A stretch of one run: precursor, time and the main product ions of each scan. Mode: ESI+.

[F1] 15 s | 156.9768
70.071 9
82.057 32
83.066 60
93.049 31
95.065 9
110.076 100

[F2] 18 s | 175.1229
60.062 5
70.071 100
84.087 5
84.964 10
86.997 6
98.064 7
105.008 6
112.092 5
113.075 8
114.061 4
115.030 4
116.022 4
116.074 15
116.993 6
119.024 7
130.101 34
131.023 6
133.039 5
148.048 4
149.036 4
153.015 3
155.024 3
159.079 4
175.127 5

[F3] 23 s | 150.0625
61.017 12
68.988 27
74.029 6
82.019 13
84.049 49
84.086 7
85.052 10
85.090 5
86.997 87
87.031 5
87.998 18
88.996 4
96.993 25
97.015 4
100.028 21
102.026 5
102.060 7
105.007 100
106.008 13
107.006 5
110.014 23
110.039 5
110.978 4
111.015 6
115.028 4
118.040 15
119.023 4
123.018 55
124.021 8
125.020 4
128.023 45
129.025 6
133.035 6
135.034 8
146.034 29
148.140 10

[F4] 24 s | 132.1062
69.075 15
70.069 3
71.077 3
72.008 2
84.086 16
86.101 100
87.105 7
88.994 3

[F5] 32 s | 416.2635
86.101 17
110.076 5
129.107 3
130.091 3
132.106 8
136.080 5
137.051 3
172.087 8
173.092 3
182.086 3
190.096 9
193.006 4
205.056 3
208.105 5
224.084 5
244.104 3
257.175 5
267.157 3
275.186 18
276.188 5
277.186 3
285.169 32
286.161 9
287.123 3
287.164 7
288.082 4
303.123 5
303.180 100
304.181 27
305.144 6
305.178 17
306.090 4
319.155 4
321.190 28
322.194 8
323.190 3

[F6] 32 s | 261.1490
84.049 7
84.085 32
85.087 2
86.101 100
87.104 2
101.012 2
119.022 3
122.101 3
129.007 4
130.055 16
130.091 6
131.022 4
132.106 82
133.039 2
133.109 2
136.080 2
144.106 2
147.018 5
147.082 4
148.061 2
157.037 2
161.035 3
162.997 3
168.107 4
170.086 5
173.035 3
177.025 3
178.093 2
190.995 5
193.019 2
195.116 9
211.034 2
213.127 9
215.141 2
229.047 5
254.062 5

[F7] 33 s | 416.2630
84.087 4
86.101 10
97.034 3
129.106 3
132.106 5
137.051 4
144.069 4
147.118 3
152.062 4
154.077 4
172.087 10
173.087 3
190.096 5
208.106 4
224.083 5
233.135 4
240.151 3
244.111 4
257.173 6
258.160 5
268.142 3
273.169 4
275.062 4
275.184 14
276.185 3
285.169 28
286.161 8
287.109 5
287.164 5
303.180 100
304.181 24
305.179 15
319.159 4
321.191 25
322.189 8
323.189 3

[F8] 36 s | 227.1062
70.071 24
84.050 7
84.086 29
86.101 12
95.064 8
100.080 44
110.076 24
114.060 6
114.095 7
116.074 8
125.076 21
130.094 8
134.064 7
135.097 29
136.080 11
136.103 17
140.008 8
142.090 100
145.049 6
147.117 6
148.043 6
149.111 53
154.081 10
156.974 9
158.015 6
162.057 9
163.064 8
163.127 9
165.108 7
174.990 6
179.124 11
182.996 6
188.040 7
191.120 15
209.134 29
210.135 6

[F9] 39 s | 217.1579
70.069 19
72.086 5
84.057 5
84.085 100
84.964 10
85.089 8
86.100 31
98.066 8
101.013 12
110.073 10
112.081 9
116.075 15
119.024 10
124.093 6
129.005 9
129.107 19
130.090 57
131.024 6
131.094 7
132.049 5
136.080 6
141.047 5
147.019 11
147.119 18
152.993 5
154.087 5
156.080 5
156.105 6
157.101 5
158.058 5
159.054 7
162.059 16
173.033 7
175.119 7
189.069 6
191.043 6

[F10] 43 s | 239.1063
70.070 4
72.085 2
84.049 10
84.086 27
86.101 6
91.058 10
95.055 7
110.075 6
118.069 3
119.053 17
123.048 30
124.049 3
129.107 6
130.091 12
134.064 5
136.080 100
137.047 2
137.081 4
144.050 5
146.064 6
147.048 9
147.118 6
149.015 2
150.060 8
156.082 4
158.098 3
162.059 24
165.058 21
175.123 4
182.085 7
188.039 2
196.102 2
208.030 3
226.041 3

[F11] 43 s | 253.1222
84.050 20
84.085 49
86.101 32
91.059 10
102.059 7
103.059 7
110.077 23
118.070 10
119.053 14
120.085 55
121.044 8
123.049 31
129.108 20
130.091 38
134.063 7
136.044 11
136.080 100
137.050 84
139.054 29
141.105 7
144.053 7
147.049 18
147.117 16
148.045 7
149.073 11
158.095 7
161.077 9
162.063 14
162.080 17
163.054 7
165.059 49
182.087 16
188.060 8
192.055 9
193.068 8
234.956 15

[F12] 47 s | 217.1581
70.071 41
72.086 100
84.084 26
86.101 13
116.075 63
118.093 7
125.074 5
129.106 6
130.091 26
147.118 10
160.068 5
162.059 10
202.101 7

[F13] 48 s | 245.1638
70.069 16
72.086 10
84.049 15
84.084 19
86.101 10
110.076 10
112.090 13
112.116 8
115.091 7
116.053 9
116.074 29
120.086 11
129.106 8
130.101 17
134.063 32
144.050 15
158.096 38
162.060 100
163.062 7
172.012 14
175.123 23
184.101 6
185.046 8
186.116 19
190.022 19
199.042 7
207.024 7
208.033 32
218.017 9
219.998 5
225.033 6
226.044 21
228.138 8
236.027 16
238.006 12
245.165 9

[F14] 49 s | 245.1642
70.070 18
72.086 12
84.049 14
84.085 13
86.101 12
110.075 8
112.092 12
115.091 10
116.054 15
116.076 36
120.086 7
127.091 5
129.107 11
130.099 12
133.056 5
134.065 18
142.127 6
144.050 11
147.118 7
158.097 37
162.059 100
163.062 6
172.011 6
175.123 25
184.100 5
185.047 9
186.116 24
188.039 5
190.021 22
200.008 5
208.032 36
209.036 7
226.043 23
236.029 11
238.006 7
245.165 19

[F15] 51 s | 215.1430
62.902 4
70.071 49
71.074 4
72.086 71
84.086 29
84.965 13
86.102 11
102.975 4
110.075 7
116.075 100
117.079 7
118.090 4
125.075 5
130.091 7
133.055 4
143.005 4
174.988 5

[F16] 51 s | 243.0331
70.070 28
72.087 9
84.050 9
84.085 22
86.101 14
95.064 7
110.075 27
112.092 11
115.091 15
116.054 11
116.076 32
120.084 14
127.090 5
129.107 11
130.096 16
132.048 6
134.064 20
135.067 5
136.080 7
144.049 11
156.081 7
158.097 41
162.059 100
163.059 12
172.010 7
175.124 31
185.044 7
185.132 7
186.116 28
190.025 13
207.026 5
208.033 21
226.043 23
228.140 7
236.027 9
238.006 10

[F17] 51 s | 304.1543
72.087 11
84.049 10
84.086 20
86.101 55
102.060 6
104.058 6
110.076 52
114.061 6
116.072 8
116.990 6
120.085 25
129.106 14
130.071 6
130.091 23
134.050 7
136.080 8
141.072 10
143.121 35
144.121 7
147.120 7
156.085 8
159.078 7
162.059 12
175.118 6
196.051 6
201.988 11
208.042 6
213.125 6
219.996 46
221.001 8
229.002 10
238.006 100
239.013 6
256.015 53
263.909 14
281.920 10

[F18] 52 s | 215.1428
70.070 46
72.086 50
84.086 11
84.966 8
86.099 5
110.077 5
116.074 100
117.077 4
120.086 2
125.075 4
130.090 5

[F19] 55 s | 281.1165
70.071 3
74.065 2
84.085 5
86.101 4
103.059 10
107.053 4
110.074 4
119.055 3
120.085 100
121.088 7
123.048 3
130.091 3
136.080 8
151.128 9
156.082 3
165.059 5
182.087 2
219.190 4
235.184 20
236.188 4

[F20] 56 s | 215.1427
70.071 42
72.086 42
73.088 3
83.056 2
84.086 11
84.965 15
86.101 6
98.978 2
102.975 4
103.059 4
110.073 3
116.075 100
117.076 3
120.086 3
120.980 2
121.087 2
125.075 2
130.089 5
147.118 2
161.016 2
168.979 4
174.988 2
175.123 4
176.938 2

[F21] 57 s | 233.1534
74.065 63
84.051 10
84.086 14
86.102 100
87.105 5
103.060 5
110.076 12
112.995 4
113.076 6
116.074 11
120.086 23
124.117 7
129.106 4
130.090 9
132.106 34
141.144 4
142.128 10
149.017 4
156.081 6
158.096 6
169.136 8
186.083 10
187.148 10
188.151 4
204.951 4
216.945 8

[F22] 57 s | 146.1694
77.044 5
79.060 3
84.086 10
95.053 5
103.059 3
105.050 11
107.053 100
108.058 5
112.114 3
128.054 3

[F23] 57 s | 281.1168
70.071 9
74.064 4
84.049 6
84.085 9
86.101 5
91.059 2
103.059 11
107.055 2
110.076 9
120.085 100
121.088 10
123.048 3
129.107 5
130.090 6
136.081 10
147.048 2
147.119 4
151.126 10
152.129 3
156.082 5
158.063 2
165.058 8
175.127 2
178.101 4
182.086 3
219.188 5
235.183 39
236.188 5

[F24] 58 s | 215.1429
70.070 28
72.086 32
84.048 3
84.086 12
84.965 10
86.102 8
98.979 3
102.976 2
103.059 2
110.076 5
116.075 100
120.083 3
130.091 8
147.116 3
169.062 2
174.989 2
176.985 2
194.949 3

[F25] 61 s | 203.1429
70.070 6
83.064 5
84.086 18
86.101 100
87.102 5
107.056 7
110.074 11
120.085 8
130.071 8
132.108 24
138.969 10
146.068 6
156.978 11
158.123 9
158.976 6
174.988 28
176.983 8
177.982 5
178.983 6
184.971 9

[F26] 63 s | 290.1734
70.070 10
72.087 17
84.049 9
84.085 29
86.101 33
102.060 8
107.054 55
110.074 13
112.120 5
120.071 9
120.085 9
121.063 5
127.091 6
129.107 13
130.060 5
130.090 30
136.043 6
136.080 4
143.121 23
146.067 6
147.071 5
147.116 9
149.064 7
156.079 8
156.106 6
159.081 8
175.125 14
187.147 5
200.988 8
201.128 9
206.121 100
215.147 4
217.085 5
224.002 6
234.955 6
277.195 8

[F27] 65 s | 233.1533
72.087 3
74.065 100
75.067 3
84.049 10
84.086 17
84.964 3
86.064 3
86.101 69
87.102 2
91.059 3
101.074 3
103.058 3
107.055 3
110.075 6
116.073 3
120.084 5
126.133 3
129.105 5
130.069 3
130.090 6
132.015 2
132.106 39
136.081 3
142.127 13
143.121 3
146.064 3
147.119 3
150.064 2
168.929 3
169.139 8
174.988 2
175.124 2
187.148 13
198.935 7
216.943 5
231.178 3

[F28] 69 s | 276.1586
70.070 6
84.049 5
84.086 5
86.101 16
99.061 4
110.074 4
116.073 4
117.071 5
120.085 9
129.106 6
130.089 5
132.106 10
136.083 4
142.129 6
145.065 5
146.019 5
155.124 4
158.093 4
167.003 4
169.935 8
187.148 7
198.933 11
206.123 4
213.923 6
216.947 13
229.009 4
234.955 100
235.951 7
236.017 12
236.955 6
247.018 8
248.043 5
252.966 31
253.968 5
254.027 8
254.964 7

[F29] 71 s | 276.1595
84.085 8
86.100 10
98.065 4
99.061 4
110.076 8
116.075 5
120.086 7
128.003 5
129.105 12
130.091 5
132.106 5
136.079 8
146.062 3
147.117 4
156.083 3
158.095 6
164.026 5
166.052 4
169.936 4
175.123 4
185.022 4
192.022 5
198.936 7
206.034 4
213.930 6
216.945 14
219.136 4
234.030 3
234.956 100
235.952 10
236.019 7
236.955 9
247.016 6
252.050 5
252.965 28
254.029 6

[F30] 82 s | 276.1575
70.071 4
84.049 3
84.086 9
86.101 16
107.055 6
120.085 13
121.039 3
128.006 4
130.093 5
132.106 10
136.078 4
143.123 14
144.082 3
145.064 4
147.115 4
152.959 2
159.096 4
164.027 4
169.934 3
170.966 2
187.149 2
195.917 3
198.935 7
201.922 3
208.061 3
213.924 5
216.946 17
234.027 3
234.914 3
234.955 100
235.955 12
236.017 2
236.953 7
240.072 3
252.966 24
254.028 4

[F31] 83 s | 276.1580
70.069 2
84.048 7
84.085 3
86.101 20
87.106 2
110.075 8
116.075 4
117.072 4
120.088 8
129.105 3
130.092 5
132.106 18
136.079 3
138.061 2
143.121 17
145.064 3
147.117 3
152.960 2
156.082 2
164.028 2
169.935 3
174.989 2
175.123 4
189.124 6
198.934 7
213.925 6
216.945 14
218.939 2
234.956 100
235.958 11
236.953 9
252.964 24
254.031 6
257.971 2

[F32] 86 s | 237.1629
72.085 8
84.049 3
84.086 16
91.058 4
103.060 2
105.046 2
107.054 100
108.058 5
110.076 4
114.098 2
120.086 5
121.070 4
129.105 2
130.069 3
130.093 4
136.079 2
146.014 2
149.062 5
167.923 3
168.925 3
169.936 6
183.917 3
186.942 3
198.933 6
201.925 4
203.943 8
204.949 2
216.944 11
217.941 2
220.137 23
221.141 3
234.955 43

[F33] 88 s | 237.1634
70.070 2
72.086 8
84.085 6
86.100 2
107.054 100
108.058 8
110.078 4
121.069 5
130.090 3
136.079 2
144.086 4
149.064 6
168.929 2
169.938 3
183.918 3
185.929 2
186.940 2
198.935 5
201.927 2
203.939 4
216.945 9
220.137 16
221.141 2
234.955 34

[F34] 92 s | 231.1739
69.077 5
70.070 72
71.072 5
74.066 6
84.050 6
84.086 24
86.101 100
87.104 4
110.076 11
112.083 4
113.973 4
115.057 5
117.062 7
120.083 6
130.072 8
130.089 10
132.084 10
132.106 4
144.084 6
151.025 4
159.003 4
159.098 6
163.036 4
170.067 12
170.968 5
171.068 6
174.989 5
176.946 4
181.044 7
185.090 4
216.942 9

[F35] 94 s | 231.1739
69.074 9
70.070 31
72.085 3
74.065 5
84.085 11
84.964 3
86.101 100
87.105 5
103.061 3
107.053 3
115.060 3
117.061 8
118.094 3
118.944 3
120.087 5
121.970 5
129.108 3
130.069 5
130.089 7
132.086 4
136.080 3
136.955 4
142.069 7
143.077 4
147.118 5
159.095 9
170.065 12
181.044 4
216.941 6

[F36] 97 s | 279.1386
70.070 7
72.086 3
84.085 6
91.059 12
92.060 3
102.060 2
110.072 3
114.063 4
116.075 18
118.070 3
119.053 13
120.085 7
122.075 3
123.084 13
129.107 3
130.102 3
136.080 100
137.083 5
146.063 3
151.127 2
152.961 2
163.030 2
165.059 3
168.929 9
169.939 8
185.930 3
186.940 7
188.940 2
203.940 5
204.949 8
213.925 3
215.085 2
234.955 6
235.146 5
235.956 6
236.953 7

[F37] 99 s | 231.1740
69.076 7
70.071 12
72.086 5
74.063 6
84.050 4
84.085 15
84.963 6
86.101 100
110.073 4
115.058 4
120.085 5
121.973 3
124.997 4
127.010 5
129.106 5
130.091 6
132.085 5
142.069 4
144.086 5
145.022 9
147.116 4
159.098 4
163.033 6
170.062 8
174.982 4
181.042 14
216.944 6

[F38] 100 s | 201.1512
70.071 6
86.101 24
91.057 8
97.011 6
106.997 7
115.036 7
115.058 16
116.075 10
117.062 18
118.069 100
125.003 8
130.070 27
131.032 6
132.086 29
133.048 17
140.964 7
142.069 23
143.077 55
144.085 39
146.064 75
149.042 13
151.057 16
156.978 15
158.975 19
159.096 11
167.054 27
170.064 19
174.990 26
175.122 13
175.985 6
176.985 54
177.040 10
184.974 11
188.074 8
194.995 12
195.050 23

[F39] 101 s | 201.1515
84.085 5
86.101 14
91.060 6
115.039 4
115.057 19
116.074 10
117.063 12
118.070 100
125.007 8
130.069 25
130.100 6
131.028 5
132.084 24
133.049 5
140.053 4
142.069 29
143.077 52
144.085 42
146.064 73
149.042 11
151.059 16
155.067 7
156.982 10
158.097 10
158.975 13
159.095 8
167.054 23
170.064 14
174.989 24
175.122 13
176.984 41
177.038 8
184.975 9
188.074 6
194.994 15
195.047 14

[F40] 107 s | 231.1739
72.061 5
72.085 100
73.088 4
74.064 5
84.087 10
84.964 5
86.102 56
120.085 7
129.107 10
130.068 6
130.090 13
132.088 5
132.106 21
138.095 5
142.071 4
148.040 4
156.980 4
159.094 5
174.986 6
181.041 6
200.949 5
216.944 6

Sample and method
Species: Mus musculus
MS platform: impact
Infection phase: post
Health: healthy
Treatment: uninfected control
Method: LC-MS C18 positive ESI, maXis Impact
Material: feces
Extract: 50% methanol
Latitude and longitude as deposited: 32.84 N, 117.26 W
Time: day 28 post-infection
